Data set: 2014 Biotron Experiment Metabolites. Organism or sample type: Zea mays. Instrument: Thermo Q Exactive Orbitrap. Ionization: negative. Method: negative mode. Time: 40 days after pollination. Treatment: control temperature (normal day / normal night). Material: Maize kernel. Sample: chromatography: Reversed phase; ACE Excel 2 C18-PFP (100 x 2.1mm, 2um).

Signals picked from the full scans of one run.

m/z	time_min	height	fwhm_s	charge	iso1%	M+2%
91.0126	8.20	4.1e4	5	-	-	-
111.0084	8.20	2.9e4	1	-	-	-
336.1085	8.20	3.7e4	5	-	-	-
382.1135	8.21	1.7e5	5	1	19	-
90.9937	8.22	4.1e4	14	-	-	-
203.0924	8.22	3.8e4	7	-	-	-
563.1033	8.22	3.1e4	6	-	-	-
450.1012	8.22	3.0e4	5	-	-	-
511.1005	8.23	5.4e4	4	-	-	-
532.1034	8.23	4.7e4	8	-	-	-
544.0835	8.23	4.5e4	6	1	35	-
174.9497	8.23	3.0e4	2	-	-	-
533.5942	8.23	8.2e4	5	-	-	-
587.5872	8.23	3.6e4	10	-	-	-
111.0086	8.24	3.2e4	3	-	-	-
511.6001	8.24	3.0e4	6	-	-	-
355.1036	8.25	2.7e5	5	1	20	-
165.0192	8.25	2.0e5	20	1	10	-
278.0668	8.25	6.0e4	4	-	-	-
544.5866	8.25	3.4e4	5	-	-	-
423.0910	8.26	4.8e4	4	-	-	-
508.1168	8.26	3.7e4	12	-	-	-
532.6051	8.26	3.2e4	8	-	-	-
385.1137	8.27	7.7e4	5	1	23	-
375.1266	8.28	1.0e5	5	-	-	-
92.0065	8.28	2.1e5	30	-	-	-
507.1134	8.28	1.2e5	15	-	-	-
443.1143	8.29	3.4e4	5	-	-	-
381.1919	8.30	8.4e4	4	1	21	-
691.0504	8.30	4.9e4	9	-	-	-
623.0631	8.30	1.6e5	10	1	30	-
601.0820	8.30	1.5e5	8	1	36	11
511.0840	8.30	1.3e5	7	1	28	-
321.0591	8.30	9.6e4	4	1	15	-
611.1620	8.30	3.4e4	6	1	33	-
367.0646	8.31	9.2e4	4	-	-	-
617.0440	8.31	5.4e4	8	1	43	-
557.0926	8.31	9.8e4	7	1	27	-
685.0335	8.31	4.3e4	7	1	30	-
641.1729	8.31	4.0e4	4	1	39	-
421.0388	8.32	6.3e4	5	1	20	-
189.0041	8.32	5.2e4	5	-	-	-
591.0508	8.32	3.7e4	9	1	33	-
375.0331	8.32	3.7e4	5	-	-	-
443.0210	8.32	3.7e4	5	-	-	-
609.0646	8.32	3.5e4	15	-	-	-
428.1563	8.33	2.8e4	4	-	-	-
595.0676	8.33	5.2e4	11	-	-	-
635.0568	8.34	3.9e4	9	-	-	-
186.1135	8.34	2.1e5	5	1	10	-
93.0075	8.34	1.0e5	26	-	-	-
89.0240	8.35	1.2e5	8	-	-	-
212.9788	8.35	2.9e4	69	-	-	-
254.1009	8.36	3.5e4	5	-	-	-
111.0086	8.36	3.0e4	4	-	-	-
407.0978	8.37	6.9e4	5	1	19	-
146.9610	8.38	1.5e5	20	-	-	-
75.0080	8.38	9.5e4	31	-	-	-
837.2555	8.38	3.3e4	8	-	-	-
587.0837	8.39	1.0e5	6	2	65	-
543.0949	8.39	4.3e4	6	-	-	-
299.0479	8.39	3.0e4	8	-	-	-
440.1566	8.40	1.2e5	7	1	28	-
100.0036	8.40	6.7e4	18	-	-	-
112.9725	8.40	6.4e4	13	-	-	-
598.0751	8.40	5.9e4	6	2	68	-
554.0983	8.41	1.2e5	5	2	60	-
468.2144	8.41	4.7e4	5	1	32	-
111.0085	8.41	3.2e4	2	-	-	-
213.9638	8.41	3.1e4	13	-	-	-
565.0889	8.41	8.3e4	6	2	70	-
585.1003	8.41	6.6e4	6	2	59	-
532.1023	8.41	5.7e4	6	2	68	-
577.5980	8.41	3.6e4	6	-	-	-
597.0999	8.42	5.7e4	5	1	29	-
608.0899	8.42	5.7e4	6	2	68	-
564.1003	8.42	3.2e4	3	2	49	-
543.5966	8.42	3.1e4	4	-	-	-
606.1033	8.42	2.9e4	5	-	-	-
588.0878	8.42	2.9e4	5	-	-	-
510.1082	8.43	4.3e4	7	2	82	-
586.0965	8.43	5.3e4	6	2	72	-
247.1186	8.43	3.4e4	4	-	-	-
701.1843	8.44	6.1e4	4	1	31	-
747.1892	8.44	3.4e4	4	1	42	-
473.1666	8.44	5.0e4	4	1	22	-
247.0220	8.44	3.1e4	5	-	-	-
297.1343	8.45	3.5e4	5	-	-	-
549.1816	8.46	5.6e4	4	1	22	-
503.1778	8.46	3.1e5	4	1	25	-
571.1641	8.46	7.1e4	5	1	29	-
403.0648	8.46	3.3e4	4	-	-	-
335.0770	8.47	7.5e4	4	1	18	-
357.0585	8.47	6.9e4	5	1	25	-
491.2666	8.47	6.3e4	6	1	42	-
473.0310	8.47	4.0e4	4	-	-	-
405.0428	8.47	3.4e4	5	-	-	-
537.2724	8.47	2.8e4	7	-	-	-
491.1200	8.47	3.8e4	9	-	-	-
535.1089	8.48	1.4e5	5	1	25	-
